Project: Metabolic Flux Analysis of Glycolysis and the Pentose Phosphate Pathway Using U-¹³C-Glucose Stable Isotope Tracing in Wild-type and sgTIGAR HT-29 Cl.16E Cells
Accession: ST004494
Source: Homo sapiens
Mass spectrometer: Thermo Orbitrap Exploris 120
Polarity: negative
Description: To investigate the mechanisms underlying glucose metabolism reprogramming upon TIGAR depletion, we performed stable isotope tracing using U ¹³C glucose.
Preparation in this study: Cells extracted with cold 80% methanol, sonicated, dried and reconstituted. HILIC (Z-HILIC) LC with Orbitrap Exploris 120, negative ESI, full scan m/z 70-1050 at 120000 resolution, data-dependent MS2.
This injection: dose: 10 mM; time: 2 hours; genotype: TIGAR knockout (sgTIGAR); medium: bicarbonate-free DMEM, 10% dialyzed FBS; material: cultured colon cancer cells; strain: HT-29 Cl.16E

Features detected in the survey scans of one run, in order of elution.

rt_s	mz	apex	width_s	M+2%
342	330.879	4.9e5	5	-
342	160.930	3.6e5	3	-
342	676.745	3.0e5	4	-
342	428.856	2.8e5	4	-
342	513.822	2.7e5	2	-
342	296.882	2.4e5	5	-
342	668.815	2.1e5	4	-
342	413.870	2.0e5	4	-
342	442.986	2.0e5	1	-
342	294.928	1.9e5	4	-
343	412.882	1.9e6	5	-
343	254.913	1.3e6	4	-
343	488.877	1.0e6	3	-
343	196.951	9.3e5	3	-
343	586.854	6.3e5	3	-
343	608.836	3.9e5	4	-
343	684.831	3.8e5	3	-
343	203.074	3.5e5	2	-
343	178.960	3.2e5	8	-
343	902.766	3.0e5	2	-
343	116.072	2.5e5	30	-
343	88.040	2.4e5	5	-
343	632.782	2.1e5	3	-
343	201.071	1.1e6	4	-
343	706.813	4.4e5	2	-
343	732.722	2.5e5	3	-
343	717.803	2.4e5	3	-
343	752.741	2.1e5	2	-
343	356.862	2.1e5	4	-
343	606.823	1.8e5	2	-
343	203.087	1.6e6	3	-
343	412.870	1.4e6	4	-
343	510.859	6.6e5	4	-
343	416.843	6.5e5	4	-
343	534.805	5.8e5	4	-
343	232.902	4.8e5	4	-
343	298.858	4.6e5	2	-
343	306.077	3.7e5	5	-
343	474.813	3.6e5	3	-
343	652.756	3.2e5	3	-
343	300.909	2.5e5	4	-
343	458.810	2.4e5	3	-
343	420.868	2.3e5	3	-
344	260.939	6.2e5	4	-
344	610.800	5.1e5	4	-
344	397.890	4.9e5	4	-
344	434.852	4.2e5	7	-
344	177.940	4.1e5	4	-
344	518.845	4.0e5	2	-
344	654.763	3.8e5	4	-
344	556.787	3.7e5	4	-
344	279.949	2.9e5	3	-
344	237.902	1.8e5	4	-
344	336.887	1.5e6	7	-
344	174.947	9.7e5	4	-
344	452.802	2.0e5	3	-
344	92.034	2.0e5	3	-
344	728.796	4.3e5	6	-
344	804.790	3.1e5	4	-
344	450.838	3.0e5	7	-
344	679.806	2.7e5	1	-
344	120.032	2.5e5	5	-
344	826.772	2.5e5	5	-
344	74.025	2.3e5	6	-
344	774.723	1.9e5	5	-
344	229.083	1.8e5	2	-
345	234.029	4.7e5	3	-
345	532.829	2.8e5	7	-
345	197.895	1.8e6	6	-
345	532.841	1.2e6	7	-
345	193.026	9.7e5	2	-
345	152.986	8.8e5	1	-
345	630.818	7.7e5	5	-
345	194.900	7.4e5	8	-
345	192.023	2.3e5	4	-
345	631.799	1.9e5	3	-
345	201.026	9.6e5	2	-
345	179.884	4.1e5	4	-
345	535.037	3.8e5	2	-
345	540.054	2.7e5	2	-
345	80.965	2.3e5	2	-
345	434.864	1.7e6	7	-
345	198.893	5.3e5	7	-
345	848.754	2.8e5	4	-
345	739.785	2.1e5	2	-
345	714.127	1.9e5	1	-
345	154.028	1.8e5	3	-
346	548.815	2.6e5	6	-
346	290.088	1.1e6	2	-
346	293.098	1.1e6	2	-
346	624.177	7.6e5	2	-
346	622.170	6.5e5	2	-
346	322.044	6.3e5	2	-
346	397.095	4.8e5	2	-
346	621.167	1.8e5	3	-
346	399.102	4.8e5	2	-
346	750.777	3.9e5	5	-
346	772.760	2.3e5	3	-
346	736.109	2.0e5	2	-
346	299.118	1.9e5	2	-
346	301.125	1.9e5	2	-
346	641.809	1.9e5	2	-
347	229.012	3.2e5	2	-
347	166.975	2.8e5	2	-
347	169.985	2.2e5	2	-
347	652.800	6.1e5	6	-
347	674.782	3.3e5	3	-
347	296.983	3.3e5	3	-
347	870.736	2.0e5	3	-
347	733.099	1.8e5	2	-
347	71.014	1.4e6	1	-
347	554.823	8.1e5	4	-
347	137.027	2.9e5	1	-
347	352.861	2.1e5	7	-
347	141.017	1.5e6	6	-
347	318.877	6.5e5	8	-
347	456.846	6.1e5	4	-
347	238.977	4.6e5	2	-
347	576.805	3.5e5	3	-
348	168.981	5.4e5	1	-
348	119.017	2.3e5	2	-
348	296.820	2.2e5	2	-
348	89.024	7.7e5	3	-
348	408.012	5.6e5	2	-
348	247.032	4.0e5	2	-
348	331.948	3.7e5	2	-
348	278.032	2.4e5	2	-
348	789.005	2.1e5	1	-
348	333.955	1.8e5	2	-
348	691.027	1.3e6	2	-
348	275.022	9.2e5	2	-
348	277.028	4.8e5	2	-
348	696.044	3.7e5	2	-
348	713.009	3.6e5	2	-
348	274.025	2.7e5	2	55
348	810.987	2.5e5	1	-
348	174.988	2.2e5	5	-
348	643.959	1.8e5	1	-
348	201.026	1.5e6	4	-
348	593.050	9.2e5	2	-
348	545.981	6.2e5	1	-
348	547.923	2.7e5	1	-
348	550.998	2.3e5	2	-
348	525.941	2.0e5	1	-
349	565.048	1.6e6	2	8
349	575.081	1.4e6	2	-
349	241.012	7.6e5	2	-
349	192.018	4.5e5	1	-
349	130.087	3.6e5	26	-
349	568.058	3.5e5	2	-
349	427.964	3.2e5	1	-
349	323.029	3.0e5	2	-
349	598.067	2.2e5	2	-
349	513.029	2.1e5	2	-
349	453.021	2.0e5	2	-
349	118.014	1.5e6	2	-
349	89.024	1.0e6	2	20
349	541.023	6.4e5	4	-
349	508.013	5.4e5	2	-
349	804.086	4.8e5	1	-
349	448.004	4.6e5	2	-
349	659.040	4.5e5	2	-
349	639.000	3.7e5	1	-
349	405.982	2.1e5	4	-
349	535.037	2.0e5	2	-
349	120.981	1.3e6	1	-
349	429.032	5.8e5	2	-
349	430.036	5.3e5	2	-
349	377.034	3.4e5	3	-
349	150.971	3.1e5	2	-
349	664.057	2.0e5	1	-
349	848.093	2.0e5	2	-
349	137.028	8.6e5	3	-
349	637.058	6.1e5	2	-
349	195.033	5.3e5	1	-
349	963.095	4.8e5	2	-
349	755.075	2.5e5	3	-
349	642.075	2.4e5	2	-
350	519.041	1.2e6	3	-
350	730.077	8.0e5	2	-
350	72.993	7.7e5	5	-
350	73.021	6.4e5	8	-
350	403.054	4.2e5	2	-
350	170.977	2.9e5	2	-
350	712.066	2.3e5	2	-
350	211.026	2.3e5	2	-
350	118.014	1.6e6	6	-
350	158.925	1.4e6	2	-
350	501.031	1.4e6	2	-
350	654.082	1.1e6	3	-
350	308.005	8.7e5	3	-
350	941.112	6.0e5	2	-
350	259.022	4.5e5	3	-
350	200.947	4.5e5	2	-
350	192.023	4.5e5	1	-
350	387.972	3.2e5	2	-
350	614.090	3.1e5	2	-
350	271.984	3.1e5	2	-
350	887.100	2.8e5	2	-
350	274.008	2.4e5	2	-
350	892.124	2.1e5	2	-
350	70.234	2.0e5	2	-
350	948.654	1.9e5	1	-
350	111.009	1.9e6	1	-
350	232.010	1.7e6	3	-
350	112.052	1.4e6	3	-
350	865.118	1.1e6	2	-
350	443.046	1.0e6	3	-
350	311.977	8.9e5	3	-
350	196.036	5.5e5	2	-
350	85.004	5.0e5	2	-
350	87.009	4.7e5	8	-
350	523.012	3.8e5	2	-
350	119.017	3.4e5	5	-
350	102.970	3.2e5	2	-
350	197.040	2.9e5	2	-
351	244.997	2.2e5	2	-
351	752.060	7.9e5	3	-
351	134.047	3.9e5	9	-
351	88.040	2.5e5	6	-
351	476.078	2.4e5	2	-
351	116.026	2.3e5	6	-
351	92.034	2.1e5	6	-
351	409.954	2.9e5	3	-
351	774.042	2.7e5	2	-
351	676.064	2.5e5	3	-
351	850.036	2.3e5	2	-
351	985.076	2.1e5	3	-
351	195.033	6.8e5	4	-
351	329.987	5.5e5	5	-
351	351.969	4.0e5	3	-
351	563.005	3.6e5	2	-
351	872.019	3.3e5	1	-
351	194.030	3.2e5	4	-
351	639.000	3.2e5	2	-
351	364.968	2.4e5	2	-
351	300.866	1.9e5	2	-
352	196.895	1.7e6	2	-
352	194.946	8.0e5	3	-
352	196.036	6.1e5	3	-
352	197.040	4.1e5	1	-
352	497.102	3.7e5	2	15
352	660.983	2.6e5	2	-
352	427.964	2.5e5	2	-
352	112.012	5.2e5	4	-
352	318.877	5.2e5	3	-
352	113.016	4.7e5	5	-
352	449.946	2.3e5	2	-
352	547.923	2.5e5	2	-
352	471.928	2.0e5	2	-
352	219.062	3.2e5	2	-
352	88.040	2.3e5	2	-
352	179.056	2.0e5	17	-
353	216.928	3.7e5	6	-
353	467.091	2.2e5	2	-
353	119.017	2.1e5	2	-
353	469.098	1.8e5	2	17
353	193.026	1.4e6	2	-
353	331.948	2.2e5	4	-
353	88.040	2.0e5	4	-
354	149.009	2.9e5	3	-
354	154.966	2.1e5	3	-
354	133.016	4.2e5	1	-
354	336.887	3.8e5	5	-
354	260.892	3.1e5	6	-
354	456.846	3.1e5	5	-
354	238.910	2.4e5	6	-
354	576.805	2.0e5	4	-
354	116.929	3.8e5	3	-
354	121.030	2.9e5	4	-
355	165.019	4.1e5	3	-
355	129.019	3.7e5	6	-
355	154.966	2.4e5	2	-
355	117.010	1.6e6	3	-
355	342.895	2.3e5	6	-
355	173.009	4.5e5	8	-
355	200.955	2.0e5	6	-
355	265.043	1.6e6	3	-
355	112.052	9.5e5	3	-
355	175.016	7.2e5	1	-
355	118.014	7.0e5	2	-
355	131.026	2.3e5	1	-
355	385.001	2.1e5	2	-
356	72.017	5.2e5	3	-
356	132.029	4.4e5	1	-
356	74.024	2.3e5	3	-
356	365.520	2.3e5	2	-
356	112.012	9.8e5	3	-
356	296.057	6.3e5	2	-
356	88.040	5.9e5	1	-
356	133.033	4.1e5	1	-
356	732.048	2.0e5	2	-
357	111.009	7.4e5	1	-
357	114.019	3.6e5	2	-
357	129.019	1.9e6	3	-
357	85.029	1.9e6	3	-
357	175.016	1.8e6	2	29
357	173.009	9.8e5	3	-
357	132.029	9.6e5	3	-
357	87.036	8.1e5	2	-
357	88.040	7.5e5	2	-
357	131.026	7.5e5	2	-
357	133.033	4.8e5	2	-
357	134.047	4.1e5	1	-
357	89.043	2.6e5	2	-
357	178.026	2.6e5	2	-
357	112.012	1.0e6	2	-
357	112.052	9.9e5	1	-
357	364.961	2.7e5	6	-
357	282.958	4.9e5	6	-
358	194.906	7.3e5	6	-
358	146.966	3.6e5	4	-
358	141.017	1.9e6	8	-
358	362.051	2.7e5	3	-
358	112.052	9.7e5	2	-
358	119.017	2.5e5	4	-
359	89.024	7.6e5	3	-
359	122.985	2.8e5	1	-
359	178.973	2.8e5	14	-
359	583.061	2.1e5	2	-
359	118.014	1.2e6	1	-
359	567.087	3.1e5	2	-
359	766.127	2.4e5	2	-
359	744.145	2.0e5	2	-
359	387.117	5.2e5	3	-
359	73.021	4.8e5	8	-
360	145.062	9.1e5	1	-
360	851.216	2.7e5	6	-
360	668.150	2.4e5	7	-
360	289.033	2.3e5	2	-
360	147.030	1.9e5	2	-
360	137.028	8.9e5	2	-
360	646.168	8.6e5	5	-
360	132.030	7.3e5	2	-
360	829.234	6.8e5	4	-
360	192.062	2.7e5	1	-
360	146.046	1.9e5	9	-
360	89.024	9.8e5	6	-
360	122.985	8.0e5	2	-
360	72.993	6.9e5	7	21
360	171.041	5.1e5	2	-
360	196.036	4.7e5	2	-
360	996.326	4.5e5	4	-
360	731.257	3.9e5	3	-
360	197.040	3.3e5	3	-
360	219.563	2.0e5	2	-
360	153.031	1.9e5	2	-
360	74.025	1.9e6	2	4
360	145.062	1.5e6	2	7
360	280.036	8.5e5	6	-
360	119.017	3.7e5	2	-
360	1012.299	3.5e5	4	-
360	130.087	3.3e5	41	-
360	73.041	2.8e5	2	-
360	90.028	1.8e5	2	-
361	202.079	1.1e6	5	-
361	185.057	7.6e5	1	-
361	128.035	6.2e5	4	-
361	357.125	2.3e5	3	-
361	830.237	2.2e5	4	-
361	102.056	2.1e5	10	-
361	440.132	1.9e5	2	-
361	246.020	1.9e5	7	-
361	791.278	1.7e6	4	8
361	813.261	8.6e5	5	-
361	408.012	7.2e5	3	15
361	159.078	2.9e5	2	-
361	548.191	2.8e5	4	-
361	194.030	2.8e5	7	-
361	507.136	1.8e5	6	-
361	122.985	7.0e5	2	-
361	974.344	5.3e5	4	12
361	201.071	2.7e5	7	28
361	111.009	1.6e6	5	-
361	88.040	5.8e5	3	-
361	196.036	5.3e5	1	-
361	72.017	5.1e5	5	-
361	425.146	3.6e5	4	-
361	914.323	2.2e5	3	-
362	141.017	1.5e6	2	-
362	630.194	1.2e6	6	6
362	137.028	7.0e5	6	-
362	134.037	6.1e5	1	-
362	87.009	4.9e5	11	-
362	119.017	3.6e5	1	-
362	195.033	5.8e5	8	-
362	116.007	8.1e5	1	-
362	168.989	4.9e5	24	-
362	690.216	2.7e5	6	-
362	246.073	3.5e5	2	20
363	175.036	7.4e5	2	23
363	88.040	6.0e5	2	-
363	480.982	2.3e5	3	-
363	895.263	2.0e5	6	-
363	179.056	1.8e5	35	-
363	933.219	1.8e5	5	-
363	201.026	1.9e6	15	-
363	116.007	7.0e5	3	-
363	119.017	3.2e5	4	-
363	728.171	3.1e5	7	-
